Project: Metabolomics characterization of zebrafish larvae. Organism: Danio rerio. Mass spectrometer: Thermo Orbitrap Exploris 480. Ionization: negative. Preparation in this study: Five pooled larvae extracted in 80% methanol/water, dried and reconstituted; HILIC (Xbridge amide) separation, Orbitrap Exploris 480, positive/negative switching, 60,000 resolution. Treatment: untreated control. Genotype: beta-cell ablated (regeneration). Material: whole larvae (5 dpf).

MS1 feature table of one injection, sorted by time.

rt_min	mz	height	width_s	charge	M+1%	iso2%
6.73	165.069	7.4e4	7	-	-	-
6.74	116.929	4.3e5	6	-	-	-
6.74	301.098	3.0e5	5	-	-	-
6.74	169.081	1.8e5	10	-	-	-
6.74	174.099	1.7e5	7	-	-	-
6.74	127.002	1.7e5	3	-	-	-
6.74	305.045	1.4e5	16	-	-	-
6.74	165.023	1.4e5	75	-	-	-
6.74	171.066	1.2e5	22	-	-	-
6.74	246.075	1.2e5	6	-	-	-
6.74	195.992	1.1e5	7	-	-	-
6.74	351.132	1.1e5	5	-	-	-
6.74	100.934	1.0e5	16	-	-	-
6.74	215.067	9.5e4	5	-	-	-
6.74	236.953	8.2e4	10	-	-	-
6.74	314.019	6.6e4	5	-	-	-
6.75	194.906	3.6e5	7	-	-	-
6.75	147.030	3.6e5	11	1	7	-
6.75	517.205	2.8e5	4	1	24	-
6.75	201.004	2.0e5	17	-	-	-
6.75	178.053	1.5e5	18	-	-	-
6.75	157.014	1.1e5	13	-	-	-
6.75	328.188	8.6e4	10	-	-	-
6.75	226.115	7.5e4	10	-	-	-
6.75	338.037	6.6e4	5	-	-	-
6.75	227.961	6.2e4	4	-	-	-
6.75	320.063	6.0e4	5	-	-	-
6.76	242.078	2.6e5	6	-	-	-
6.76	254.099	1.4e5	5	-	-	-
6.76	204.059	6.6e4	9	-	-	-
6.76	231.135	6.6e4	12	-	-	-
6.76	215.033	5.9e4	5	-	-	-
6.78	172.958	2.3e5	17	-	-	-
6.78	317.148	1.9e5	5	-	-	-
6.78	196.994	8.3e4	14	-	-	-
6.79	208.935	2.3e5	5	-	-	-
6.79	271.052	1.3e5	5	-	-	-
6.79	304.053	1.1e5	3	-	-	-
6.79	210.932	9.4e4	5	-	-	-
6.79	317.092	8.0e4	5	-	-	-
6.79	232.925	7.2e4	9	-	-	-
6.79	242.034	5.9e4	5	-	-	-
6.79	202.029	5.8e4	5	-	-	-
6.80	269.055	3.4e5	3	-	-	-
6.80	283.164	3.0e5	5	-	-	-
6.80	227.140	2.8e5	15	-	-	-
6.80	105.038	2.8e5	7	-	-	-
6.80	212.090	2.7e5	6	-	-	-
6.80	268.122	2.5e5	5	-	-	-
6.80	108.029	2.1e5	18	-	-	-
6.80	233.078	1.8e5	9	-	-	-
6.80	137.105	1.7e5	6	-	-	-
6.80	323.038	1.6e5	5	-	-	-
6.80	297.090	1.4e5	5	-	-	-
6.80	250.112	8.1e4	5	-	-	-
6.80	224.023	8.0e4	6	-	-	-
6.80	280.086	7.9e4	3	-	-	-
6.80	404.108	6.7e4	4	-	-	-
6.80	336.148	6.4e4	4	-	-	-
6.80	279.076	5.8e4	5	-	-	-
6.80	256.117	5.8e4	7	-	-	-
6.81	152.986	4.6e5	5	-	-	-
6.81	198.075	3.5e5	6	1	9	-
6.81	158.082	2.7e5	7	-	-	-
6.81	346.066	2.1e5	10	-	-	-
6.81	195.075	1.1e5	9	-	-	-
6.81	149.028	1.0e5	7	-	-	-
6.81	188.057	9.0e4	5	-	-	-
6.81	255.084	6.4e4	7	-	-	-
6.82	282.941	2.2e5	7	-	-	-
6.82	187.072	1.7e5	5	-	-	-
6.82	318.059	1.5e5	7	-	-	-
6.82	194.013	1.5e5	5	-	-	-
6.82	254.090	1.4e5	6	-	-	-
6.82	320.098	1.0e5	7	-	-	-
6.82	196.090	5.9e4	6	-	-	-
6.84	313.043	6.0e5	6	-	-	-
6.84	89.024	3.4e5	3	-	-	-
6.84	266.946	2.9e5	8	-	-	-
6.84	317.073	2.3e5	24	-	-	-
6.84	179.038	1.6e5	39	-	-	-
6.84	423.686	1.2e5	5	-	-	-
6.84	528.755	1.1e5	7	2	57	-
6.84	364.092	1.1e5	6	-	-	-
6.84	521.747	9.6e4	8	-	-	-
6.84	353.056	8.3e4	8	-	-	-
6.84	186.008	6.2e4	18	-	-	-
6.85	357.031	5.4e5	5	1	13	-
6.85	426.109	2.5e5	6	1	23	-
6.85	334.042	1.6e5	5	-	-	-
6.85	124.015	1.0e5	5	-	-	-
6.85	235.009	8.3e4	5	-	-	-
6.85	333.034	6.1e4	5	-	-	-
6.87	381.124	1.5e5	5	-	-	-
6.87	122.000	1.0e5	6	-	-	-
6.87	249.024	8.7e4	5	-	-	-
6.87	373.005	7.7e4	6	-	-	-
6.87	273.109	7.3e4	3	-	-	-
6.87	243.062	5.7e4	7	-	-	-
6.88	168.018	4.5e5	7	1	8	-
